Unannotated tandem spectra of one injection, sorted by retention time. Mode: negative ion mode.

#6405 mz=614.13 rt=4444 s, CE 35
596.50 17
595.81 58
595.09 70
591.17 23
578.28 100
570.03 8
569.03 15
568.11 61
557.07 8
555.38 6
548.29 44
533.15 18
519.36 63
518.05 10
516.86 21
481.32 52
462.39 21
430.28 31
401.54 43
303.08 27
288.03 10
281.98 17

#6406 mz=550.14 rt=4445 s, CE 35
534.24 6
533.42 4
532.23 5
525.13 6
516.86 4
515.81 17
514.24 20
508.31 9
506.27 11
478.23 6
471.68 4
456.12 91
454.32 7
413.96 5
313.81 3
221.84 100
219.88 12
203.88 14
201.97 2

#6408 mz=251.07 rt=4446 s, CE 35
251.11 100
222.98 12
221.15 1
209.04 2
208.05 6
207.03 5
206.00 1
180.81 1
179.97 1
174.04 1
149.10 1

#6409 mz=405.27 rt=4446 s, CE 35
389.35 100
361.31 31
345.48 3
343.33 32
329.39 5
312.08 3
311.03 21
293.01 5

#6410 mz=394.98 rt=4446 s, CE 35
377.45 5
359.17 3
350.25 2
332.13 100
331.12 19
277.38 3

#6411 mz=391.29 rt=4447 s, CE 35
391.59 4
386.16 4
374.48 2
373.05 26
371.19 3
356.17 5
355.39 12
354.02 6
348.82 4
347.27 6
345.34 100
344.59 4
329.63 2
327.40 23
323.21 3
276.98 3
255.08 7
248.68 2
243.25 4
223.26 3
211.27 3
167.08 3

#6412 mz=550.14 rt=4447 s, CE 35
537.82 3
534.70 6
533.91 12
516.08 33
514.39 5
506.34 13
505.70 6
479.70 3
468.02 5
460.10 4
456.25 100
455.29 3
450.52 4
437.99 3
424.48 2
360.53 3
237.78 3
221.90 92
219.90 7
203.68 7
201.94 2
187.09 5

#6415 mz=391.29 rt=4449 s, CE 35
375.43 2
373.27 20
371.35 3
357.37 3
356.20 2
355.43 6
347.93 9
345.31 100
337.23 3
327.46 17
322.89 3
288.85 2
276.85 2

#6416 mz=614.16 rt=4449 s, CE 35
597.25 26
596.41 38
595.59 61
590.76 36
577.36 8
572.20 6
570.21 10
568.29 100
555.94 12
551.60 6
545.91 3
516.44 6
457.93 6
456.49 5
437.31 10
397.43 4
249.13 7

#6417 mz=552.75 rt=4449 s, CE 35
535.06 3
534.15 3
524.29 3
516.48 18
515.43 4
514.28 11
508.66 6
506.82 7
506.08 20
501.47 3
462.93 3
457.35 25
456.37 87
455.34 3
397.08 3
300.91 3
224.87 2
222.87 3
221.87 100
219.87 3
203.80 20
166.89 3

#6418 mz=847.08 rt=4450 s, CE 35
829.34 58
828.39 12
814.80 14
812.94 24
810.69 12
808.66 10
803.67 10
802.82 18
790.67 6
756.56 19
750.21 56
700.98 11
676.59 20
576.28 10
567.12 8
530.46 15
516.30 54
515.45 14
514.81 100
501.64 13
478.45 13

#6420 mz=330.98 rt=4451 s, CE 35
331.05 12
325.15 3
315.43 2
313.23 100
286.92 8
285.16 16
269.19 4
254.15 4
252.10 4
234.98 6
216.38 2
180.95 24
169.14 5
118.94 7

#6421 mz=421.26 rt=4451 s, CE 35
403.41 49
393.46 5
383.18 6
377.21 11
375.15 44
372.49 4
359.13 4
357.32 100
353.15 4
348.08 4
341.21 8
339.44 77
335.16 3
325.39 41
323.32 3
321.35 6
299.17 5
271.15 8
269.32 3
185.06 6
170.90 12
121.12 3

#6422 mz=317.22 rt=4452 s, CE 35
301.34 2
299.28 100

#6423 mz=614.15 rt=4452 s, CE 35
609.83 8
595.64 29
578.32 42
576.35 7
568.30 31
567.35 45
566.18 38
559.32 33
546.12 11
541.23 9
526.83 15
518.13 31
507.34 12
494.30 36
475.79 100
409.55 6
401.32 32
350.72 7
283.02 6
273.05 15
257.08 81
228.50 18

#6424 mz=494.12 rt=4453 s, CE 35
477.22 5
476.33 15
475.46 12
458.36 92
457.32 72
456.24 100
455.41 47
451.12 2
448.18 4
398.02 2
239.10 4
219.02 2

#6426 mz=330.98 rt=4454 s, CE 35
331.16 13
315.35 5
313.35 100
312.43 3
311.27 6
309.20 3
297.41 2
294.39 3
287.01 6
285.16 11
235.16 8
181.04 48
134.93 7
119.00 7

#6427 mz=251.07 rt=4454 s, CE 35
251.34 100
234.10 44
233.12 40
224.28 4
223.50 12
222.66 19
215.83 7
209.20 34
208.13 36
207.16 23
194.17 3
182.06 17
179.34 14
175.23 9
170.09 4
167.91 4
163.98 6

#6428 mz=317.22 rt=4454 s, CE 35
301.26 3
299.24 100
271.06 2

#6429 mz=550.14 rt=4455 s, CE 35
532.84 5
531.72 11
520.28 4
514.23 14
513.52 3
506.78 3
505.82 3
504.20 6
503.45 5
497.02 5
454.26 100
219.84 43
201.80 11

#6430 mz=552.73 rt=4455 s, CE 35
538.86 6
535.11 14
534.19 17
522.16 5
516.01 37
514.06 11
508.50 11
507.12 26
498.45 5
488.33 7
468.09 5
465.33 5
457.21 15
456.33 100
445.07 5
410.33 5
293.24 6
221.86 70
221.19 5
219.89 8
203.87 6
201.99 4

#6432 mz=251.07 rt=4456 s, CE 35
237.36 9
234.48 19
224.15 75
223.43 29
222.16 32
209.13 100
208.23 43
207.00 10
206.21 9
195.10 8
192.83 21
167.37 31
122.93 9
105.91 7

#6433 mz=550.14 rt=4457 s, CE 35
532.97 7
532.11 4
514.26 41
511.84 3
508.47 3
505.25 5
504.26 11
503.19 5
478.21 2
460.27 2
454.26 100
424.22 4
318.86 3
313.74 3
219.93 64
201.90 15

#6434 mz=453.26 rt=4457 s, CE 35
439.13 4
435.18 4
433.26 3
409.33 2
407.29 100
200.94 2

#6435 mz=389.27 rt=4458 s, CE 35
373.37 17
372.34 9
371.24 100
353.31 3
344.77 2
343.21 12
334.91 4
315.43 3
303.28 5
297.24 2
289.34 5
259.14 3
247.14 3
191.08 2
185.44 3
174.85 2
170.90 2

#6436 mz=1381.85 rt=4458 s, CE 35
1377.10 100
1303.24 59

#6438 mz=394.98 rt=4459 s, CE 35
331.03 100

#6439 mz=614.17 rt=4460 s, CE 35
613.85 32
595.73 100
585.91 10
577.25 18
576.18 48
570.41 49
568.06 56
559.79 21
545.98 47
527.79 28
524.24 34
518.54 11
516.41 16
484.63 7
473.41 10
372.29 23
360.09 48
334.08 28
265.13 13
250.58 10
231.75 12

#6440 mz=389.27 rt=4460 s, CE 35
389.35 4
373.35 15
372.29 10
371.32 100
355.58 6
353.37 3
345.49 3
343.19 24
325.40 4
311.29 3
303.22 7
289.37 3
275.35 5
273.21 3
261.36 6
245.14 3
243.07 4
233.11 4
219.06 5
205.15 6
199.28 4
161.05 2

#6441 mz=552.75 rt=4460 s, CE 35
543.23 4
538.20 20
537.30 4
535.20 7
534.24 5
517.31 6
516.23 25
515.28 4
514.24 8
508.13 4
507.23 8
505.01 8
457.23 19
456.32 100
454.13 20
420.34 4
402.93 6
379.09 4
280.24 7
221.91 96
203.91 23
168.84 5

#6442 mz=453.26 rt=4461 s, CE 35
436.29 3
435.05 6
407.39 100
200.85 3

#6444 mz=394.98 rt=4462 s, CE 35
331.03 100

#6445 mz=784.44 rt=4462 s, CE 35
776.41 8
764.17 2
754.72 5
749.37 17
748.60 23
722.88 7
713.66 5
711.90 13
640.20 3
532.49 6
455.33 41
454.35 100
421.35 3
390.25 3

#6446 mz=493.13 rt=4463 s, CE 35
474.47 3
457.18 24
456.23 100
455.25 12
454.24 43
449.28 4
447.40 7
446.49 8

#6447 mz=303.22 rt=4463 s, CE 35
287.32 2
285.23 100

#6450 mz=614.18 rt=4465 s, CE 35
608.87 79
608.20 23
599.55 28
596.44 22
595.53 73
577.72 24
576.37 32
569.47 71
556.53 32
553.20 36
540.47 30
528.26 12
475.73 12
427.63 100
417.95 41
382.11 10
328.95 13
283.08 15
273.14 18

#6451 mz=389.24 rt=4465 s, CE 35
374.22 3
373.32 15
372.38 20
371.40 100
353.36 3
346.09 2
344.96 7
343.13 14
329.53 3
325.40 8
289.27 14
287.44 2
275.22 5
273.33 3
261.23 3
247.21 6
241.01 3
233.20 6
227.20 4
219.20 3
205.22 4
145.06 4

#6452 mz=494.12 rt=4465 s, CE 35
484.96 2
476.57 5
475.54 10
466.21 2
458.94 4
458.26 100
457.24 59
456.34 100
455.25 51
448.56 2
447.72 9
405.62 9
402.04 3
398.15 3
241.90 2

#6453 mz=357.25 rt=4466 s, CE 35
342.21 2
341.20 11
339.34 100
323.33 8
321.36 2
315.29 4
313.23 4
310.97 4
299.35 5
285.10 6
271.33 4
269.33 2
257.25 3
243.22 3
229.25 2
201.24 3
198.82 3
186.96 3
185.11 3
173.12 4

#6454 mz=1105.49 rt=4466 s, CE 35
1087.20 100
1054.39 43
1038.08 56
746.70 38

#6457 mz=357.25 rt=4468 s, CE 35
341.33 20
339.23 100
323.16 5
321.48 4
315.12 4
313.44 3
311.14 9
299.36 4
297.50 5
287.42 3
285.32 5
271.28 3
269.16 2
259.23 3
257.16 7
243.22 3
227.23 4
201.16 3
187.12 3

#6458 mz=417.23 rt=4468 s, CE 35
413.46 7
402.78 18
399.56 65
398.82 97
385.60 10
381.53 10
380.31 16
379.10 7
373.37 78
371.29 100
370.64 83
353.20 52
349.07 6
345.38 34
343.70 9
342.74 11
341.38 9
335.41 6
332.29 10
299.39 24
241.53 7
233.25 6

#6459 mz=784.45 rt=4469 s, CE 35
778.67 2
769.16 2
767.18 6
759.54 5
757.53 3
755.28 4
749.64 21
748.59 13
746.98 5
723.28 2
455.36 25
454.27 100
439.23 2

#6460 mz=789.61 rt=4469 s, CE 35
789.69 17
774.89 5
771.17 27
766.37 21
753.60 9
752.89 31
752.03 10
743.38 100
731.26 8
721.09 11
716.19 7
703.46 6
701.78 20
689.28 24
657.59 5
634.77 4
621.30 24
590.35 5
459.48 10
361.54 20

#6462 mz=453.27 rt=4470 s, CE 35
439.22 4
435.24 7
407.34 100

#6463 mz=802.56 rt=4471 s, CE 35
793.74 3
783.87 3
778.29 2
765.71 10
759.30 3
756.43 3
746.53 3
744.97 4
742.62 100
734.62 4
733.91 4
727.85 5
687.29 2
656.87 2
588.43 4
472.51 5
470.71 5

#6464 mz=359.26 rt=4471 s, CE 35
343.35 10
341.45 100
340.78 10
287.16 2
275.07 3

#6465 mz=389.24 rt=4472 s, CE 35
374.83 4
373.38 9
372.33 6
371.34 100
353.38 8
345.83 2
345.14 2
343.22 25
325.29 2
295.49 3
293.15 2
289.38 5
285.19 3
275.18 10
261.16 5
252.81 3
247.32 5
205.17 2
143.06 3

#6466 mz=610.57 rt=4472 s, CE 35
593.46 13
592.41 23
591.74 37
575.50 15
570.63 35
567.17 13
565.71 13
564.81 89
563.85 54
541.60 12
538.89 20
536.96 14
535.33 21
520.90 33
514.17 100
506.94 13
446.96 16
443.24 15
330.14 11
280.05 37
261.96 13
256.90 10

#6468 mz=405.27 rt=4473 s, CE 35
387.25 6
359.38 100
358.71 14
341.31 24

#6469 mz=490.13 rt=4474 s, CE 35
472.06 2
455.56 3
454.23 100
452.36 3
443.17 3

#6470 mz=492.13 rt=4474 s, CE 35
473.93 5
456.35 100
455.26 24
454.27 49
446.72 4
445.51 8

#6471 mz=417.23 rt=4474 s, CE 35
417.33 19
413.38 12
411.16 16
399.51 100
398.86 36
388.81 11
385.45 11
381.15 21
380.39 15
373.43 78
371.24 77
370.62 15
354.95 7
353.38 33
350.86 7
327.46 21
311.37 10
305.45 7
300.06 7
299.32 44
296.91 9
277.31 10

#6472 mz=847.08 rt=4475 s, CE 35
828.99 19
813.86 25
810.69 21
800.46 100
782.92 6
781.35 11
765.16 27
750.46 12
716.73 17
596.23 32
593.50 23
591.31 12
515.60 25
499.28 10
498.51 67
497.38 21
496.17 34
478.09 12
430.36 11

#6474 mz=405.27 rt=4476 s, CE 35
387.31 15
361.30 3
359.22 100
341.42 26

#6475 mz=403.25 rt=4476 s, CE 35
397.36 2
387.44 15
385.11 46
381.11 3
374.78 2
367.23 2
366.16 4
365.30 3
363.24 3
359.27 8
357.30 100
356.63 7
339.26 67
333.90 2
321.26 3
309.45 3
278.84 3
261.23 3
233.20 2

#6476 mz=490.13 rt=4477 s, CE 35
471.68 2
454.23 100
452.09 2
444.22 3
443.28 3

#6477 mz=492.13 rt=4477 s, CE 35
474.20 2
456.33 100
455.23 34
454.23 40
446.43 6
445.40 9

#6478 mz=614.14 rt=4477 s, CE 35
607.25 27
597.05 19
596.25 96
577.66 33
571.07 22
569.83 77
568.93 16
568.30 100
567.07 13
554.34 40
553.17 36
546.32 45
545.67 39
541.59 13
525.58 33
517.28 17
468.56 13
333.51 36
310.20 55
283.82 30
282.30 12
207.92 31

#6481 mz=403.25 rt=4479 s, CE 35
394.97 4
385.01 25
367.23 4
357.21 93
346.14 2
339.33 100
317.31 4
315.08 2
297.19 4
255.05 3

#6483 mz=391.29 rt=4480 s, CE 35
375.32 3
374.06 4
373.12 24
371.18 2
355.43 8
354.76 6
349.07 3
347.12 5
345.28 100
337.24 2
333.32 3
327.39 28
323.01 3
316.98 2
291.44 2
277.27 3

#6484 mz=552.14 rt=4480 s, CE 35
535.19 11
534.35 4
533.68 19
523.94 4
522.03 2
516.27 26
515.58 6
514.21 10
509.28 5
508.32 10
507.50 4
506.48 21
505.49 3
484.23 6
467.32 4
456.23 100
395.19 2
352.11 2
280.89 2
221.87 65
219.98 3
203.95 13

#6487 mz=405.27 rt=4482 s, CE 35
389.43 100
371.19 3
361.22 56
343.42 44
329.23 6
312.04 3
310.93 14
292.97 4

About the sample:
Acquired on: LTQ-FT (Thermo Fisher Scientific)
This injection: a blank or control run
Title: LC-MS analysis of parsley
Repository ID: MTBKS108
